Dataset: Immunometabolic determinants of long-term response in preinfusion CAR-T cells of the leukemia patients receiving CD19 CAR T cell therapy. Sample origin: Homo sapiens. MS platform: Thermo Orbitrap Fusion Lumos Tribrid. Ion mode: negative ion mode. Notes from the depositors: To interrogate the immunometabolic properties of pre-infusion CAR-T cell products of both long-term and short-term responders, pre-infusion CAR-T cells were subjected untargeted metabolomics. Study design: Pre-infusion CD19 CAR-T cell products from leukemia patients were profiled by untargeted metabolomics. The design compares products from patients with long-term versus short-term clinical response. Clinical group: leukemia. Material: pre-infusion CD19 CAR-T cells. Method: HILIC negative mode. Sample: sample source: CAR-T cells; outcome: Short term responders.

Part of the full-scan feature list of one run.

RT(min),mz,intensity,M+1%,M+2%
1.18,203.9728,4.2e4,-,-
1.18,130.0509,3.4e4,-,-
1.18,85.0062,3.4e4,-,-
1.18,197.9939,3.4e4,-,-
1.18,180.0376,3.3e4,-,-
1.18,111.0312,2.8e4,-,-
1.18,156.0668,2.6e4,-,-
1.18,281.9835,2.6e4,-,-
1.19,131.9443,2.9e5,-,-
1.19,202.0579,1.8e5,-,-
1.19,160.9356,1.3e5,-,-
1.19,113.9262,7.6e4,-,-
1.19,139.0149,7.2e4,-,-
1.19,96.9696,6.8e4,-,-
1.19,497.1674,5.7e4,-,-
1.19,297.1343,5.7e4,-,-
1.19,197.0610,4.9e4,-,-
1.19,210.9995,4.9e4,-,-
1.19,305.9868,4.4e4,-,-
1.19,224.0929,4.1e4,-,-
1.19,182.8794,4.0e4,-,-
1.19,275.0358,3.6e4,-,-
1.19,310.1408,3.3e4,-,-
1.19,204.9723,3.2e4,-,-
1.19,163.0401,3.1e4,-,-
1.19,198.9908,2.7e4,-,-
1.19,134.0360,2.7e4,-,-
1.20,109.9421,2.4e5,-,-
1.20,169.0174,2.2e5,-,-
1.20,288.0089,1.1e5,-,-
1.20,76.9700,9.5e4,-,-
1.20,241.0720,8.8e4,-,-
1.20,181.9916,8.1e4,-,-
1.20,99.0200,7.6e4,-,-
1.20,425.1238,7.3e4,-,-
1.20,118.0299,6.7e4,-,-
1.20,173.9575,6.4e4,-,-
1.20,323.9610,5.9e4,-,-
1.20,117.9191,5.8e4,-,-
1.20,186.9737,5.4e4,-,-
1.20,150.0421,4.6e4,-,-
1.20,243.0063,4.5e4,-,-
1.20,258.9579,4.4e4,-,-
1.20,293.0029,4.3e4,-,-
1.20,137.0275,3.8e4,-,-
1.20,126.0560,3.7e4,-,-
1.20,208.9346,3.4e4,-,-
1.20,582.3782,3.4e4,-,-
1.20,236.9531,3.2e4,-,-
1.20,245.1032,3.1e4,-,-
1.21,255.0877,1.4e5,27,-
1.21,233.9242,1.1e5,-,-
1.21,292.8913,1.1e5,-,-
1.21,292.9458,8.1e4,-,-
1.21,156.0014,7.2e4,-,-
1.21,310.9021,7.0e4,-,-
1.21,120.0166,6.3e4,-,-
1.21,262.0957,6.2e4,-,-
1.21,246.9401,6.0e4,-,-
1.21,88.0150,5.7e4,-,-
1.21,136.9422,5.6e4,-,-
1.21,257.9606,5.5e4,-,-
1.21,269.1032,3.8e4,-,-
1.21,209.0941,3.4e4,-,-
1.21,85.0066,3.3e4,-,-
1.21,314.9281,3.1e4,-,-
1.22,118.9269,1.2e5,-,-
1.22,234.9216,7.0e4,-,-
1.22,257.9472,5.4e4,-,-
1.22,280.9974,5.3e4,-,-
1.22,316.9820,4.7e4,-,-
1.22,89.0213,3.6e4,-,-
1.22,127.0765,3.2e4,-,-
1.23,72.9931,3.0e5,-,-
1.23,221.0307,9.1e4,-,-
1.23,201.3523,6.6e4,-,-
1.23,108.9963,6.1e4,-,-
1.23,113.9942,5.3e4,-,-
1.23,79.9573,4.8e4,-,-
1.23,174.9546,4.4e4,-,-
1.23,334.9385,4.3e4,-,-
1.23,178.2929,4.1e4,-,-
1.23,80.9743,3.7e4,-,-
1.23,201.9866,3.2e4,-,-
1.23,119.9470,3.1e4,-,-
1.23,167.0357,2.7e4,-,-
1.23,114.9342,2.2e5,9,-
1.23,257.9388,5.5e4,-,-
1.23,270.9769,3.6e4,-,-
1.24,167.9317,3.8e4,-,-
1.25,96.9601,8.9e4,-,-
1.25,202.4725,4.2e4,-,-
1.29,124.9914,2.9e5,-,-
1.29,112.9894,1.7e5,-,-
1.29,116.0099,7.9e4,-,-
1.30,158.9459,3.9e4,-,-
1.31,199.0075,2.2e5,-,-
1.31,113.9943,6.4e4,-,-
1.32,202.0644,2.7e5,-,-
1.32,94.0047,3.5e4,-,-
1.32,284.9581,3.0e4,-,-
1.34,185.0278,1.7e5,-,-
1.34,161.0105,7.6e4,-,-
1.34,125.9289,6.0e4,-,-
1.34,100.9462,2.8e4,-,-
1.34,306.9375,2.6e4,-,-
1.35,158.9119,1.7e5,-,-
1.35,116.0100,8.7e4,-,-
1.35,118.0047,6.8e4,-,-
1.35,112.9810,5.9e4,-,-
1.36,160.9375,5.2e4,-,-
1.37,112.9991,1.9e5,-,-
1.37,160.9115,1.5e5,-,-
1.37,135.9390,2.8e4,-,-
1.38,213.0556,1.6e5,14,-
1.39,113.9894,1.9e5,-,-
1.40,195.9539,2.9e4,-,-
1.41,115.0037,2.6e5,-,-
1.41,95.9523,3.1e4,-,-
1.42,202.0612,1.5e5,-,-
1.42,202.0380,2.9e4,-,-
1.43,162.9138,1.4e5,-,-
1.43,202.0551,3.9e4,-,-
1.43,163.9120,3.5e4,-,-
1.44,245.9837,9.8e4,-,-
1.44,356.1717,8.3e4,18,-
1.44,113.9943,7.7e4,-,-
1.45,294.1792,7.9e4,-,-
1.47,93.0095,2.1e5,6,-
1.48,115.0401,2.2e5,-,-
1.48,205.0866,7.2e4,-,-
1.50,124.9841,2.9e5,-,-
1.50,398.1237,5.8e4,-,-
1.50,245.8948,4.2e4,-,-
1.50,231.9435,3.9e4,-,-
1.51,115.0400,2.6e5,-,-
1.51,241.8989,2.2e5,-,-
1.51,243.8993,1.2e5,-,-
1.51,162.9399,8.4e4,-,-
1.51,296.9177,5.5e4,-,-
1.52,116.9341,2.3e5,-,-
1.52,112.9991,2.2e5,-,-
1.52,123.9021,1.8e5,-,-
1.52,293.9433,1.1e5,-,-
1.52,302.0549,4.9e4,-,-
1.53,115.0037,2.8e5,-,-
1.53,216.8537,4.9e4,-,-
1.53,201.3521,2.9e4,-,-
1.54,112.9896,1.4e5,-,-
1.54,158.9449,5.0e4,-,-
1.54,195.9063,2.7e4,-,-
1.55,159.9192,5.7e4,-,-
1.56,183.0370,3.9e4,-,-
1.56,216.8771,2.7e4,-,-
1.56,177.9087,2.7e4,-,-
1.56,115.0037,3.0e5,-,-
1.56,121.0295,2.7e5,-,-
1.56,116.9342,2.1e5,-,-
1.56,202.0994,1.3e5,-,-
1.56,202.0558,1.0e5,-,-
1.56,202.1148,2.8e4,-,-
1.57,115.0400,2.6e5,-,-
1.57,201.9068,8.4e4,-,-
1.58,202.0520,5.3e4,-,-
1.59,123.9021,2.0e5,-,-
1.59,113.9943,8.2e4,-,-
1.59,179.0544,5.7e4,-,-
1.60,287.9753,5.6e4,-,-
1.60,202.0453,5.6e4,-,-
1.61,71.0138,2.9e4,-,-
1.62,214.8798,8.2e4,-,-
1.65,116.9342,2.6e5,-,-
1.65,372.9719,5.1e4,-,-
1.65,297.1343,3.6e4,-,-
1.66,93.0094,3.0e5,-,-
1.66,202.1089,3.5e4,-,-
1.66,243.9168,3.2e4,-,-
1.67,121.0295,2.4e5,-,-
1.68,116.0100,7.9e4,-,-
1.69,115.0401,3.1e5,-,-
1.69,204.1236,5.9e4,-,-
1.70,113.9942,7.0e4,-,-
1.71,112.9817,5.1e4,-,-
1.71,88.0150,4.0e4,-,-
1.72,288.0017,8.9e4,-,-
1.73,173.1184,4.3e4,-,-
1.74,159.0663,1.6e5,13,-
1.74,113.9942,7.2e4,-,-
1.74,153.8686,2.8e4,-,-
1.75,143.9915,1.0e5,-,-
1.75,287.9792,7.6e4,-,-
1.75,287.9754,6.5e4,-,-
1.75,202.4721,3.9e4,-,-
1.77,218.9691,4.4e4,-,-
1.79,116.9342,2.6e5,-,-
1.79,113.9942,7.5e4,-,-
1.79,158.9460,5.7e4,-,-
1.79,285.8881,4.3e4,-,-
1.79,137.9448,2.6e4,-,-
1.80,112.9893,1.6e5,-,-
1.80,135.9493,7.7e4,-,-
1.80,85.0067,3.7e4,-,-
1.81,135.9481,6.1e4,-,-
1.81,233.9169,3.7e4,-,-
1.82,214.1446,7.6e4,-,-
1.83,119.9470,6.7e4,-,-
1.84,178.2917,4.5e4,-,-
1.85,118.9328,4.3e4,-,-
1.86,202.0570,1.1e5,-,-
1.86,281.9835,3.2e4,-,-
1.86,126.9359,2.7e4,-,-
1.86,89.8136,2.6e4,-,-
1.87,201.6857,7.9e4,-,-
1.87,202.1025,5.8e4,-,-
1.87,149.0244,5.8e4,-,-
1.87,88.0150,5.3e4,-,-
1.87,141.9377,8.3e4,-,-
1.87,112.9811,5.6e4,-,-
1.87,135.9390,4.0e4,-,-
1.87,178.9838,3.1e4,-,-
1.87,126.0310,2.8e4,-,-
1.88,202.0516,7.1e4,-,-
1.89,201.6827,6.8e4,-,-
1.89,202.1089,3.7e4,-,-
1.89,202.1154,3.2e4,-,-
1.89,121.9441,2.9e4,-,-
1.90,186.9335,6.9e4,-,-
1.90,259.1185,3.0e4,-,-
1.91,235.8703,4.1e4,-,-
1.91,80.9743,3.4e4,-,-
1.91,299.1497,2.7e4,-,-
1.92,136.9912,8.1e4,-,-
1.92,193.8804,3.4e4,-,-
1.92,202.1115,2.7e4,-,-
1.93,112.9894,1.9e5,-,-
1.93,184.9380,1.7e5,-,-
1.93,195.0496,1.2e5,-,-
1.93,288.0090,1.1e5,-,-
1.93,202.0993,1.0e5,-,-
1.93,162.9560,9.1e4,-,-
1.93,135.9500,8.9e4,-,-
1.93,158.9455,6.3e4,-,-
1.93,288.0185,5.5e4,-,-
1.93,238.9127,5.2e4,-,-
1.93,217.1080,4.7e4,-,-
1.93,85.0059,3.4e4,-,-
1.93,343.2127,3.2e4,-,-
1.94,263.9496,1.5e5,-,-
1.94,164.0214,1.2e5,-,-
1.94,113.9943,7.6e4,-,-
1.95,138.9408,9.9e4,-,-
1.95,112.9822,6.0e4,-,-
1.95,292.9458,5.9e4,-,-
1.95,135.9407,3.8e4,-,-
1.95,138.9377,3.0e4,-,-
1.95,171.9579,2.7e4,-,-
1.96,116.9342,2.8e5,-,-
1.96,287.9755,9.2e4,-,-
1.96,159.1026,5.3e4,-,-
1.97,118.9269,1.2e5,-,-
1.97,112.9925,4.0e4,-,-
1.97,134.8654,2.8e4,-,-
1.97,288.0237,2.6e4,-,-
1.98,111.9375,1.1e5,-,-
1.99,160.9356,2.9e5,-,-
1.99,288.0131,1.1e5,-,-
1.99,147.9466,1.0e5,-,-
1.99,158.9471,4.2e4,-,-
1.99,164.9513,3.8e4,-,-
2.00,116.9342,2.8e5,-,-
2.00,194.9060,2.1e5,-,-
2.00,136.9484,1.9e5,-,-
2.00,136.9421,6.0e4,-,-
2.03,156.9447,2.1e5,-,-
2.03,129.0306,1.2e5,-,-
2.03,202.0491,6.8e4,-,-
2.03,149.9447,5.1e4,-,-
2.03,316.9821,3.3e4,-,-
2.04,111.0201,2.6e5,-,-
2.04,123.9021,2.4e5,-,-
2.04,131.0350,6.1e4,-,-
2.04,202.1138,4.3e4,-,-
2.04,127.8974,4.2e4,-,-
2.04,300.9681,2.8e4,-,-
2.04,258.9578,2.7e4,-,-
2.04,197.0818,2.6e4,-,-
2.04,316.8902,2.6e4,-,-
2.05,201.3520,5.3e4,-,-
2.05,202.8094,5.0e4,-,-
2.05,202.0185,3.8e4,-,-
2.05,85.0064,3.3e4,-,-
2.05,195.1388,3.0e4,-,-
2.05,112.9886,1.4e5,-,-
2.05,132.8679,3.3e4,-,-
2.06,88.0150,4.8e4,-,-
2.07,158.9449,5.1e4,-,-
2.08,113.9943,8.1e4,-,-
2.09,116.9342,2.9e5,-,-
2.09,123.9021,2.6e5,-,-
2.09,114.9492,1.0e5,-,-
2.09,173.9575,4.9e4,-,-
2.09,71.9985,3.2e4,-,-
2.10,202.0545,1.3e5,-,-
2.10,292.8914,8.3e4,-,-
2.10,202.1057,5.2e4,-,-
2.10,272.8833,2.6e4,-,-
2.11,156.9986,4.5e4,-,-
2.12,112.9893,1.7e5,-,-
2.12,135.9501,7.6e4,-,-
2.12,103.9567,4.5e4,-,-
2.12,85.0059,3.4e4,-,-
2.12,157.0256,2.7e4,-,-
2.13,125.9000,1.1e5,-,-
2.13,116.9724,3.4e4,-,-
2.13,288.0237,3.2e4,-,-
2.13,135.9401,3.1e4,-,-
2.15,202.0568,1.1e5,-,-
2.15,168.0667,4.0e4,-,-
2.16,85.0066,3.9e4,-,-
2.16,112.9928,3.6e4,-,-
2.18,113.9943,7.7e4,-,-
2.18,202.4722,6.1e4,-,-
2.18,131.0350,5.5e4,-,-
2.18,185.0457,4.5e4,-,-
2.19,116.9342,2.8e5,-,-
2.19,256.9611,2.5e5,-,-
2.19,287.0033,7.6e4,-,-
2.19,221.0307,6.4e4,-,-
2.19,323.9610,4.6e4,-,-
2.19,215.0418,3.6e4,-,-
2.19,277.1840,3.6e4,-,-
2.19,232.9794,3.3e4,-,-
2.19,89.8136,2.8e4,-,-
2.19,254.9612,2.8e4,-,-
2.19,401.2408,2.7e4,-,-
2.19,197.9939,2.7e4,-,-
2.19,475.9654,2.7e4,-,-
2.20,261.1343,9.5e4,-,-
2.20,202.0442,6.7e4,-,-
2.20,171.0775,5.5e4,-,-
2.20,135.9395,3.1e4,-,-
2.20,258.9207,2.6e4,-,-
2.20,112.9808,5.9e4,-,-
2.21,129.9895,3.1e4,-,-
2.22,275.0359,3.8e4,-,-
2.22,130.9574,3.7e4,-,-
2.22,137.0948,3.0e4,-,-
2.23,263.9398,2.8e5,-,-
2.23,156.0052,4.0e4,-,-
2.24,265.9468,6.1e4,-,-
2.24,114.9898,5.1e4,-,-
2.24,234.9761,2.7e4,-,-
2.25,112.9991,3.0e5,-,-
2.25,202.0993,1.4e5,-,-
2.25,202.4754,6.9e4,-,-
2.25,201.6852,6.3e4,-,-
2.25,314.9281,3.4e4,-,-
2.25,280.9974,3.2e4,-,-
2.25,109.9996,2.7e4,-,-
2.26,116.9342,2.9e5,-,-
2.26,135.9498,6.6e4,-,-
2.26,158.9459,5.5e4,-,-
2.26,135.9511,4.6e4,-,-
2.26,85.0060,2.9e4,-,-
2.27,115.0400,3.0e5,-,-
2.27,173.0041,3.5e4,-,-
2.28,233.9243,7.3e4,-,-
2.28,257.9605,3.7e4,-,-
2.28,174.9546,3.3e4,-,-
2.28,229.1079,2.6e4,-,-
2.29,131.0349,5.9e4,-,-
2.29,88.0147,3.5e4,-,-
2.30,115.0400,3.1e5,-,-
2.31,229.0390,2.6e4,-,-
2.32,113.9942,7.4e4,-,-
2.32,310.9020,5.6e4,-,-
2.32,234.9215,5.1e4,-,-
2.33,305.9867,3.1e4,-,-
2.34,88.0150,3.6e4,-,-
2.37,202.1025,6.6e4,-,-
2.37,80.9168,2.6e5,-,-
2.37,95.9523,2.7e4,-,-
2.38,243.1600,6.8e4,-,-
2.38,134.8652,2.9e4,-,-
2.39,201.6862,5.9e4,-,-
2.39,162.0198,2.6e4,-,-
2.40,116.0254,1.7e5,-,-
2.41,112.9893,1.8e5,-,-
2.41,113.9942,8.4e4,-,-
2.41,158.9454,5.1e4,-,-
2.41,185.0125,4.3e4,-,-
2.43,145.0870,4.5e4,-,-
2.43,202.0488,4.0e4,-,-
2.43,111.0312,2.9e4,-,-
2.46,145.9997,2.6e4,-,-
2.48,116.9342,2.9e5,-,-
2.48,112.9991,2.8e5,-,-
2.48,202.0963,1.5e5,-,-
2.48,113.9942,8.6e4,-,-
2.48,201.6832,8.2e4,-,-
